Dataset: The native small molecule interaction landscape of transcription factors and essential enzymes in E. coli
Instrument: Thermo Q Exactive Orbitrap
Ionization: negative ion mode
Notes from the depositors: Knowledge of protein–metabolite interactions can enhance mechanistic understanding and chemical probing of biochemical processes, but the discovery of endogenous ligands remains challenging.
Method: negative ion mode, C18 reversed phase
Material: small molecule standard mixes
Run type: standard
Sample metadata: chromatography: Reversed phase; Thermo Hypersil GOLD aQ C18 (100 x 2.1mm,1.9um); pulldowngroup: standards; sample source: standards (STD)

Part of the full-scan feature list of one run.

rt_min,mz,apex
6.04,250.145,2.2e4
6.04,510.890,2.1e4
6.06,379.321,5.5e4
6.06,449.363,3.7e4
6.06,496.874,2.6e4
6.06,306.941,2.2e4
6.07,383.353,9.1e4
6.07,449.326,7.4e4
6.09,267.159,2.1e4
6.11,437.363,9.3e4
6.11,425.291,3.5e4
6.11,383.144,2.2e4
6.13,349.275,3.8e4
6.13,214.152,2.4e4
6.15,375.276,6.6e4
6.15,321.204,4.7e4
6.15,343.285,3.2e4
6.15,384.320,2.4e4
6.16,321.174,2.8e4
6.16,425.239,2.5e4
6.16,297.207,2.5e4
6.18,435.224,2.5e4
6.20,483.261,2.7e4
6.22,469.353,4.5e4
6.22,519.281,2.9e4
6.22,541.410,2.4e4
6.22,429.233,2.2e4
6.23,471.240,5.4e4
6.23,405.265,4.1e4
6.23,509.384,3.4e4
6.23,475.219,2.9e4
6.23,454.398,2.6e4
6.23,453.234,2.2e4
6.23,414.327,2.2e4
6.25,397.369,9.8e4
6.25,371.174,9.7e4
6.25,377.192,3.6e4
6.25,341.160,3.5e4
6.25,551.432,2.7e4
6.25,191.107,2.3e4
6.25,539.270,2.2e4
6.25,565.447,2.2e4
6.25,565.322,2.0e4
6.27,299.176,5.4e4
6.27,455.411,3.9e4
6.27,523.400,2.7e4
6.27,419.228,2.0e4
6.29,457.317,8.7e4
6.29,439.162,5.8e4
6.29,347.220,4.7e4
6.31,433.332,7.0e4
6.31,398.372,2.6e4
6.32,232.914,6.9e4
6.32,282.936,6.6e4
6.32,514.893,5.8e4
6.32,344.936,3.8e4
6.32,428.900,3.5e4
6.32,159.978,3.1e4
6.32,582.881,2.8e4
6.32,439.118,2.4e4
6.32,396.910,2.1e4
6.34,469.389,6.2e4
6.34,368.889,5.1e4
6.34,471.332,3.9e4
6.34,374.928,3.7e4
6.34,162.967,2.8e4
6.34,297.170,2.5e4
6.34,467.336,2.2e4
6.36,446.905,6.3e4
6.36,413.219,4.3e4
6.36,214.948,4.1e4
6.36,518.870,3.0e4
6.36,437.240,2.9e4
6.36,377.051,2.8e4
6.36,398.335,2.7e4
6.36,211.097,2.6e4
6.36,287.186,2.3e4
6.38,473.238,3.0e4
6.38,459.223,3.0e4
6.38,477.271,2.5e4
6.38,299.113,2.3e4
6.38,212.969,2.2e4
6.39,300.902,4.6e4
6.39,290.964,4.1e4
6.39,220.965,3.1e4
6.39,379.197,2.5e4
6.39,535.275,2.2e4
6.39,609.473,2.1e4
6.39,451.255,2.0e4
6.41,465.394,6.8e4
6.41,384.935,4.9e4
6.41,450.882,4.1e4
6.41,284.932,3.1e4
6.41,409.290,3.0e4
6.41,383.244,2.7e4
6.41,352.255,2.6e4
6.43,231.087,2.7e4
6.43,455.264,2.4e4
6.45,456.236,7.3e4
6.45,288.953,3.2e4
6.45,303.145,2.4e4
6.46,303.232,3.8e4
6.48,285.270,3.7e4
6.48,533.258,2.6e4
6.50,450.302,4.3e4
6.50,445.208,4.0e4
6.52,409.164,8.9e4
6.52,455.205,7.0e4
6.52,374.131,6.5e4
6.52,425.182,6.1e4
6.52,485.348,5.9e4
6.52,371.149,4.8e4
6.52,551.430,4.7e4
6.52,491.409,4.7e4
6.52,443.242,4.6e4
6.52,387.166,4.5e4
6.52,535.310,4.3e4
6.52,482.429,3.7e4
6.52,457.241,3.5e4
6.53,517.153,1.1e5
6.53,661.525,1.1e5
6.53,407.292,1.0e5
6.53,591.412,9.9e4
6.53,363.212,9.6e4
6.53,737.416,9.2e4
6.53,515.147,8.3e4
6.53,355.321,8.1e4
6.53,505.187,7.9e4
6.53,427.172,7.6e4
6.53,499.186,7.1e4
6.53,387.218,6.8e4
6.53,377.158,6.5e4
6.53,386.317,6.4e4
6.53,495.405,6.2e4
6.53,454.273,6.2e4
6.53,585.140,5.9e4
6.53,525.415,5.8e4
6.53,266.874,5.6e4
6.53,677.520,5.6e4
6.53,208.921,5.5e4
6.53,515.247,5.5e4
6.53,493.169,5.4e4
6.53,579.123,5.3e4
6.53,657.139,5.3e4
6.53,443.261,5.1e4
6.53,647.433,5.0e4
6.53,439.137,4.7e4
6.53,529.266,4.6e4
6.53,245.139,4.6e4
6.53,663.156,4.6e4
6.53,243.087,4.4e4
6.53,193.014,4.1e4
6.53,483.369,4.0e4
6.53,535.436,3.9e4
6.53,365.138,3.9e4
6.55,499.363,1.2e5
6.55,355.158,1.0e5
6.55,627.555,9.5e4
6.55,421.368,8.5e4
6.55,431.200,7.1e4
6.55,563.232,6.8e4
6.55,361.257,6.4e4
6.55,553.447,5.5e4
6.55,581.442,5.4e4
6.55,481.389,5.3e4
6.55,523.472,4.0e4
6.55,471.199,3.6e4
6.55,429.339,3.5e4
6.55,285.170,3.3e4
6.56,451.162,7.0e4
6.56,569.185,4.1e4
6.56,507.404,3.8e4
6.56,471.272,3.1e4
6.58,457.257,1.1e5
6.58,511.136,6.8e4
6.58,441.189,5.4e4
6.58,377.272,5.2e4
6.58,503.285,4.8e4
6.58,226.985,4.5e4
6.58,551.305,4.4e4
6.58,565.446,3.8e4
6.58,537.290,3.5e4
6.60,595.169,1.1e5
6.60,365.264,7.5e4
6.60,493.389,5.0e4
6.60,561.156,4.7e4
6.60,301.237,4.6e4
6.60,459.221,4.2e4
6.60,563.306,4.2e4
6.60,505.425,4.0e4
6.60,315.254,3.6e4
6.60,469.282,3.5e4
6.61,485.213,7.6e4
6.61,523.436,6.1e4
6.61,559.470,5.4e4
6.61,276.948,3.7e4
6.63,441.262,1.0e5
6.63,411.205,8.5e4
6.63,499.286,6.7e4
6.63,395.228,4.4e4
